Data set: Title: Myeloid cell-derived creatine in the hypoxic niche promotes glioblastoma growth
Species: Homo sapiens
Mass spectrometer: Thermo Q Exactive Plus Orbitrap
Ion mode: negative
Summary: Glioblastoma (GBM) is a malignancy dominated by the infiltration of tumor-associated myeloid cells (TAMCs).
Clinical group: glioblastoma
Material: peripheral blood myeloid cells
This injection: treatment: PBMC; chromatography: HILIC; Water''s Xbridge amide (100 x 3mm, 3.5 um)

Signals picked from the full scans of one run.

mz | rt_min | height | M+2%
186.017 | 9.85 | 1.0e5 | -
62.021 | 9.85 | 9.9e4 | -
392.938 | 9.85 | 9.7e4 | -
314.981 | 9.85 | 9.7e4 | -
426.878 | 9.85 | 9.4e4 | -
296.901 | 9.85 | 9.2e4 | -
97.041 | 9.85 | 6.2e4 | -
490.857 | 9.88 | 1.5e5 | -
308.099 | 9.88 | 9.7e4 | -
281.249 | 9.88 | 6.1e4 | -
157.087 | 9.91 | 4.7e4 | -
104.035 | 9.91 | 3.6e4 | -
119.031 | 9.94 | 1.5e5 | -
60.020 | 9.94 | 5.1e4 | -
127.051 | 9.97 | 1.1e5 | -
172.958 | 10.01 | 2.8e5 | -
61.988 | 10.01 | 2.3e5 | -
145.051 | 10.01 | 1.2e5 | -
119.070 | 10.01 | 8.5e4 | -
119.001 | 10.04 | 8.7e4 | -
255.233 | 10.07 | 2.9e5 | -
142.996 | 10.07 | 2.9e5 | -
246.981 | 10.07 | 1.8e5 | -
180.042 | 10.16 | 2.5e5 | -
121.031 | 10.16 | 1.8e5 | -
131.091 | 10.22 | 3.0e5 | -
526.988 | 10.25 | 2.8e5 | -
141.365 | 10.48 | 2.7e5 | -
472.038 | 10.62 | 2.7e5 | -
96.758 | 10.68 | 2.7e5 | -
304.881 | 10.77 | 2.8e5 | -
131.090 | 10.77 | 2.3e5 | -
180.042 | 10.80 | 2.2e5 | -
278.986 | 10.95 | 1.9e5 | -
299.006 | 10.95 | 1.2e5 | -
532.983 | 10.95 | 9.4e4 | -
442.993 | 10.98 | 1.1e5 | -
161.046 | 10.98 | 9.8e4 | -
132.955 | 10.98 | 8.1e4 | -
238.968 | 10.98 | 4.5e4 | -
130.957 | 11.01 | 1.7e5 | -
236.015 | 11.01 | 1.5e5 | -
210.932 | 11.01 | 1.4e5 | -
97.041 | 11.01 | 5.1e4 | -
126.905 | 11.05 | 1.4e5 | -
344.959 | 11.05 | 6.9e4 | -
140.842 | 11.08 | 2.0e5 | -
256.237 | 11.08 | 6.5e4 | -
286.974 | 11.08 | 6.4e4 | -
131.072 | 11.08 | 5.2e4 | -
218.006 | 11.08 | 4.8e4 | -
91.031 | 11.08 | 3.8e4 | -
262.955 | 11.11 | 8.9e4 | -
88.040 | 11.11 | 4.5e4 | -
91.029 | 11.11 | 3.7e4 | -
307.080 | 11.11 | 3.7e4 | -
122.033 | 11.14 | 4.2e4 | -
80.012 | 11.14 | 3.3e4 | -
65.014 | 11.18 | 1.1e5 | -
172.098 | 11.21 | 6.9e4 | -
144.975 | 11.21 | 5.6e4 | -
118.952 | 11.21 | 4.7e4 | -
134.895 | 11.28 | 8.7e4 | -
140.958 | 11.28 | 4.6e4 | -
137.036 | 11.28 | 4.1e4 | -
90.019 | 11.28 | 3.3e4 | -
132.067 | 11.31 | 3.3e4 | -
374.245 | 11.31 | 3.1e4 | -
239.997 | 11.31 | 2.7e4 | -
102.056 | 11.34 | 1.1e5 | -
119.001 | 11.34 | 9.4e4 | -
284.268 | 11.34 | 5.0e4 | -
128.072 | 11.34 | 4.9e4 | -
248.973 | 11.34 | 4.5e4 | -
91.031 | 11.34 | 4.4e4 | -
159.066 | 11.34 | 3.4e4 | -
115.059 | 11.37 | 7.7e4 | -
378.975 | 11.37 | 5.9e4 | -
118.030 | 11.37 | 3.5e4 | -
146.082 | 11.37 | 2.6e4 | -
208.120 | 11.37 | 2.1e4 | -
119.049 | 11.41 | 4.0e4 | -
126.056 | 11.41 | 3.4e4 | -
209.934 | 11.41 | 2.9e4 | -
311.169 | 11.41 | 2.6e4 | -
119.018 | 11.44 | 2.1e5 | -
92.928 | 11.44 | 9.7e4 | -
147.066 | 11.44 | 3.9e4 | -
118.989 | 11.44 | 3.6e4 | -
119.050 | 11.44 | 3.2e4 | -
127.040 | 11.44 | 3.0e4 | -
119.044 | 11.44 | 2.8e4 | -
377.979 | 11.44 | 2.4e4 | -
96.987 | 11.47 | 5.3e4 | -
428.060 | 11.47 | 4.3e4 | -
143.108 | 11.47 | 3.5e4 | -
130.042 | 11.47 | 3.2e4 | -
135.971 | 11.47 | 3.2e4 | -
374.979 | 11.51 | 1.5e5 | -
94.925 | 11.51 | 6.5e4 | -
113.027 | 11.51 | 3.0e4 | -
99.009 | 11.51 | 2.6e4 | -
119.039 | 11.54 | 2.2e5 | -
417.026 | 11.54 | 4.0e4 | -
157.051 | 11.54 | 3.8e4 | -
155.008 | 11.54 | 3.8e4 | -
257.016 | 11.54 | 3.4e4 | -
145.062 | 11.54 | 3.1e4 | -
100.004 | 11.54 | 3.1e4 | -
125.043 | 11.54 | 2.6e4 | -
123.902 | 11.54 | 2.5e4 | -
155.083 | 11.54 | 2.0e4 | -
119.031 | 11.57 | 1.9e5 | -
119.071 | 11.57 | 9.4e4 | -
60.020 | 11.57 | 7.6e4 | -
357.997 | 11.57 | 5.4e4 | -
135.051 | 11.57 | 5.0e4 | -
132.954 | 11.57 | 4.6e4 | -
110.036 | 11.57 | 3.7e4 | -
325.185 | 11.57 | 2.3e4 | -
84.009 | 11.61 | 6.0e4 | -
236.078 | 11.61 | 3.2e4 | -
196.984 | 11.61 | 3.1e4 | -
194.906 | 11.61 | 2.8e4 | -
60.016 | 11.64 | 7.9e4 | -
174.993 | 11.64 | 5.7e4 | -
254.968 | 11.64 | 3.3e4 | -
220.945 | 11.64 | 3.3e4 | -
137.996 | 11.64 | 3.2e4 | -
96.009 | 11.64 | 2.6e4 | -
106.041 | 11.64 | 2.3e4 | -
145.070 | 11.64 | 2.3e4 | -
302.534 | 11.68 | 1.1e5 | -
201.026 | 11.68 | 1.1e5 | -
628.059 | 11.68 | 6.3e4 | -
181.035 | 11.68 | 4.4e4 | -
144.030 | 11.68 | 2.2e4 | -
149.995 | 11.71 | 7.6e4 | -
91.031 | 11.71 | 5.4e4 | -
165.067 | 11.71 | 3.4e4 | -
154.037 | 11.71 | 3.2e4 | -
278.001 | 11.71 | 2.9e4 | -
174.955 | 11.71 | 2.6e4 | -
159.103 | 11.71 | 2.5e4 | -
171.078 | 11.71 | 2.3e4 | -
208.986 | 11.71 | 2.0e4 | -
87.045 | 11.71 | 1.6e4 | -
390.953 | 11.74 | 4.9e4 | -
181.072 | 11.74 | 3.8e4 | -
154.948 | 11.74 | 3.8e4 | -
72.993 | 11.74 | 3.1e4 | -
165.023 | 11.74 | 2.7e4 | -
133.051 | 11.74 | 2.3e4 | -
185.118 | 11.74 | 2.1e4 | -
470.968 | 11.74 | 2.0e4 | -
69.009 | 11.78 | 1.3e5 | -
168.836 | 11.78 | 6.8e4 | -
175.001 | 11.78 | 5.3e4 | -
226.996 | 11.78 | 4.6e4 | -
92.026 | 11.78 | 3.4e4 | -
134.018 | 11.78 | 2.7e4 | -
360.933 | 11.78 | 2.1e4 | -
141.006 | 11.78 | 2.1e4 | -
344.006 | 11.81 | 2.7e5 | -
662.105 | 11.81 | 1.7e5 | -
173.004 | 11.81 | 1.5e5 | -
210.932 | 11.81 | 1.3e5 | -
252.979 | 11.81 | 9.1e4 | -
235.953 | 11.81 | 4.7e4 | -
227.005 | 11.81 | 4.7e4 | -
119.025 | 11.81 | 4.1e4 | -
295.026 | 11.81 | 4.1e4 | -
445.188 | 11.81 | 2.7e4 | -
328.959 | 11.81 | 2.7e4 | -
221.031 | 11.81 | 2.6e4 | -
101.819 | 11.81 | 2.6e4 | -
323.029 | 11.84 | 5.3e4 | -
171.103 | 11.84 | 3.8e4 | -
120.013 | 11.84 | 3.8e4 | -
173.958 | 11.84 | 3.7e4 | -
220.971 | 11.84 | 3.4e4 | -
171.139 | 11.84 | 3.4e4 | -
197.093 | 11.84 | 3.1e4 | -
308.073 | 11.84 | 2.3e4 | -
358.995 | 11.84 | 1.9e4 | -
286.912 | 11.88 | 7.3e4 | -
166.984 | 11.88 | 4.7e4 | -
209.934 | 11.88 | 4.3e4 | -
123.902 | 11.88 | 3.5e4 | -
136.863 | 11.88 | 2.1e4 | -
192.959 | 11.88 | 2.1e4 | -
251.981 | 11.88 | 2.1e4 | -
250.982 | 11.91 | 2.2e5 | -
170.833 | 11.91 | 8.7e4 | -
132.868 | 11.91 | 8.5e4 | -
172.830 | 11.91 | 6.1e4 | -
288.909 | 11.91 | 3.1e4 | -
140.958 | 11.91 | 2.0e4 | -
293.029 | 11.94 | 6.0e4 | -
146.966 | 11.94 | 4.7e4 | -
60.993 | 11.94 | 3.3e4 | -
330.956 | 11.94 | 2.3e4 | -
233.979 | 11.94 | 2.1e4 | -
174.829 | 11.94 | 2.0e4 | -
94.981 | 11.98 | 2.2e5 | -
112.986 | 11.98 | 1.3e5 | -
347.040 | 11.98 | 7.9e4 | -
178.964 | 11.98 | 7.5e4 | -
119.042 | 11.98 | 4.6e4 | -
238.892 | 11.98 | 3.7e4 | -
89.047 | 11.98 | 2.2e4 | -
242.176 | 11.98 | 1.6e4 | -
103.004 | 12.01 | 9.5e4 | -
129.019 | 12.01 | 9.1e4 | -
613.143 | 12.01 | 7.5e4 | -
147.030 | 12.01 | 5.5e4 | -
122.033 | 12.01 | 4.5e4 | -
146.082 | 12.01 | 2.2e4 | -
154.928 | 12.04 | 1.0e5 | -
82.030 | 12.04 | 2.5e4 | -
88.988 | 12.08 | 2.6e5 | -
98.956 | 12.08 | 1.4e5 | -
260.976 | 12.08 | 1.1e5 | -
196.933 | 12.08 | 8.5e4 | -
116.983 | 12.08 | 7.5e4 | -
133.992 | 12.08 | 5.1e4 | -
117.056 | 12.08 | 4.9e4 | -
121.041 | 12.08 | 4.8e4 | -
170.902 | 12.08 | 3.8e4 | -
96.965 | 12.11 | 2.2e5 | -
352.862 | 12.11 | 1.5e5 | -
336.888 | 12.11 | 1.2e5 | -
434.865 | 12.11 | 1.2e5 | -
298.932 | 12.11 | 1.2e5 | -
71.014 | 12.11 | 1.1e5 | -
532.841 | 12.11 | 1.0e5 | -
646.794 | 12.11 | 9.5e4 | -
548.814 | 12.11 | 9.0e4 | -
432.857 | 12.11 | 6.2e4 | -
176.942 | 12.11 | 6.1e4 | -
112.023 | 12.11 | 5.5e4 | -
608.837 | 12.14 | 2.0e5 | -
96.975 | 12.14 | 1.3e5 | -
96.870 | 12.14 | 1.2e5 | -
195.233 | 12.14 | 1.1e5 | -
175.947 | 12.14 | 1.0e5 | -
119.172 | 12.14 | 1.0e5 | -
97.004 | 12.14 | 9.7e4 | -
112.040 | 12.14 | 9.0e4 | -
96.979 | 12.14 | 6.7e4 | -
113.024 | 12.14 | 5.0e4 | -
512.823 | 12.18 | 3.0e5 | -
198.918 | 12.18 | 2.8e5 | -
414.846 | 12.18 | 2.5e5 | -
314.881 | 12.18 | 2.2e5 | -
158.925 | 12.18 | 2.0e5 | -
394.847 | 12.18 | 1.9e5 | -
119.071 | 12.18 | 1.0e5 | -
404.054 | 12.18 | 8.9e4 | -
255.913 | 12.18 | 8.7e4 | -
352.891 | 12.18 | 8.1e4 | -
474.813 | 12.18 | 7.6e4 | -
272.924 | 12.18 | 7.0e4 | -
436.894 | 12.18 | 6.8e4 | -
160.062 | 12.18 | 5.9e4 | -
91.031 | 12.18 | 5.4e4 | -
145.051 | 12.18 | 4.7e4 | -
229.012 | 12.18 | 4.6e4 | -
73.233 | 12.18 | 3.0e4 | -
526.833 | 12.21 | 2.5e5 | -
376.927 | 12.21 | 2.4e5 | -
236.903 | 12.21 | 1.8e5 | -
610.803 | 12.21 | 1.5e5 | -
586.855 | 12.21 | 1.4e5 | -
300.049 | 12.21 | 1.1e5 | -
97.003 | 12.21 | 1.0e5 | -
178.940 | 12.21 | 1.0e5 | -
706.817 | 12.21 | 1.0e5 | -
630.820 | 12.21 | 9.8e4 | -
450.839 | 12.21 | 9.6e4 | -
292.940 | 12.21 | 7.6e4 | -
330.870 | 12.21 | 6.0e4 | -
332.878 | 12.21 | 5.9e4 | -
392.905 | 12.21 | 5.8e4 | -
722.787 | 12.21 | 5.1e4 | -
565.049 | 12.24 | 1.5e5 | -
252.924 | 12.24 | 7.3e4 | -
234.901 | 12.24 | 6.9e4 | -
96.995 | 12.28 | 2.7e5 | -
134.943 | 12.28 | 1.8e5 | -
96.943 | 12.31 | 2.6e5 | -
119.031 | 12.31 | 2.0e5 | -
445.053 | 12.31 | 1.4e5 | -
96.936 | 12.31 | 8.0e4 | -
119.026 | 12.31 | 4.4e4 | -
72.773 | 12.31 | 2.8e4 | -
720.942 | 12.34 | 1.7e5 | -
124.040 | 12.34 | 1.5e5 | -
427.509 | 12.34 | 1.4e5 | -
411.031 | 12.34 | 1.3e5 | -
644.945 | 12.34 | 1.1e5 | -
562.941 | 12.34 | 1.1e5 | -
757.051 | 12.38 | 2.9e5 | -
546.966 | 12.38 | 2.5e5 | -
855.028 | 12.38 | 1.3e5 | -
340.022 | 12.38 | 1.2e5 | -
85.005 | 12.38 | 8.9e4 | -
84.009 | 12.38 | 7.2e4 | -
818.921 | 12.38 | 5.4e4 | -
144.046 | 12.38 | 3.4e4 | -
464.964 | 12.41 | 2.4e5 | -
543.037 | 12.41 | 2.3e5 | -
494.049 | 12.41 | 1.8e5 | -
431.001 | 12.41 | 1.5e5 | -
592.027 | 12.41 | 1.4e5 | -
254.959 | 12.41 | 1.2e5 | -
721.072 | 12.41 | 8.2e4 | -
82.260 | 12.41 | 5.7e4 | -
95.025 | 12.41 | 5.5e4 | -
660.919 | 12.44 | 9.0e4 | -
164.014 | 12.44 | 7.4e4 | -
119.081 | 12.44 | 3.4e4 | -
96.976 | 12.47 | 9.5e4 | -
196.945 | 12.47 | 7.7e4 | -
297.244 | 12.47 | 3.6e4 | -
91.031 | 12.51 | 6.2e4 | -
158.995 | 12.51 | 5.5e4 | -
510.859 | 12.54 | 1.9e5 | -
488.878 | 12.54 | 7.6e4 | -
646.794 | 12.54 | 7.4e4 | -
118.897 | 12.54 | 5.7e4 | -
96.960 | 12.57 | 2.8e5 | -
154.975 | 12.57 | 1.0e5 | -
118.899 | 12.57 | 7.1e4 | -
512.823 | 12.57 | 5.8e4 | -
292.916 | 12.57 | 5.4e4 | -
608.837 | 12.57 | 5.3e4 | -
194.873 | 12.57 | 2.8e4 | -
194.937 | 12.61 | 2.8e5 | -
278.950 | 12.61 | 1.9e5 | -
334.880 | 12.61 | 9.2e4 | -
112.937 | 12.61 | 5.2e4 | -
156.925 | 12.61 | 4.3e4 | -
119.049 | 12.61 | 4.2e4 | -
254.913 | 12.64 | 2.8e5 | -
166.975 | 12.64 | 1.2e5 | -
314.880 | 12.64 | 8.7e4 | -
523.999 | 12.64 | 7.8e4 | -
214.892 | 12.64 | 5.4e4 | -
158.925 | 12.64 | 3.6e4 | -
100.961 | 12.64 | 2.9e4 | -
149.061 | 12.64 | 2.6e4 | -
96.936 | 12.67 | 4.3e4 | -
630.821 | 12.67 | 4.2e4 | -
119.019 | 12.67 | 3.5e4 | -
138.020 | 12.67 | 2.7e4 | -
96.973 | 12.71 | 2.0e5 | -
119.070 | 12.71 | 9.6e4 | -
141.023 | 12.71 | 5.5e4 | -
362.052 | 12.71 | 5.4e4 | -
119.042 | 12.71 | 4.4e4 | -
744.771 | 12.71 | 4.2e4 | -
119.031 | 12.74 | 1.8e5 | -
96.981 | 12.74 | 4.2e4 | -
205.036 | 12.74 | 3.1e4 | -
171.078 | 12.74 | 3.0e4 | -
109.004 | 12.74 | 2.9e4 | -
210.992 | 12.74 | 2.7e4 | -
428.857 | 12.77 | 1.8e5 | -
184.986 | 12.77 | 1.1e5 | -
336.888 | 12.77 | 9.3e4 | -
532.841 | 12.77 | 7.4e4 | -
141.011 | 12.77 | 5.0e4 | -
146.082 | 12.77 | 3.6e4 | -
554.825 | 12.77 | 3.6e4 | -
176.944 | 12.77 | 3.3e4 | -
209.030 | 12.77 | 3.2e4 | -
195.020 | 12.77 | 2.8e4 | -
395.131 | 12.77 | 2.2e4 | -
564.791 | 12.81 | 5.6e4 | -
197.895 | 12.81 | 5.2e4 | -
325.185 | 12.81 | 3.5e4 | -
269.212 | 12.81 | 3.1e4 | -
187.001 | 12.81 | 3.0e4 | -
174.041 | 12.81 | 2.5e4 | -
141.020 | 12.84 | 1.2e5 | -
548.815 | 12.84 | 1.1e5 | -
60.018 | 12.84 | 9.7e4 | -
409.146 | 12.84 | 4.4e4 | -
113.027 | 12.84 | 3.9e4 | -
252.905 | 12.84 | 2.8e4 | -
140.972 | 12.84 | 2.5e4 | -
282.963 | 12.87 | 4.6e4 | -
119.050 | 12.87 | 4.3e4 | -
423.162 | 12.87 | 3.9e4 | -
96.980 | 12.87 | 3.6e4 | -
91.031 | 12.91 | 6.1e4 | -
274.887 | 12.91 | 2.7e4 | -
143.108 | 12.91 | 2.7e4 | -
352.862 | 12.94 | 1.4e5 | -
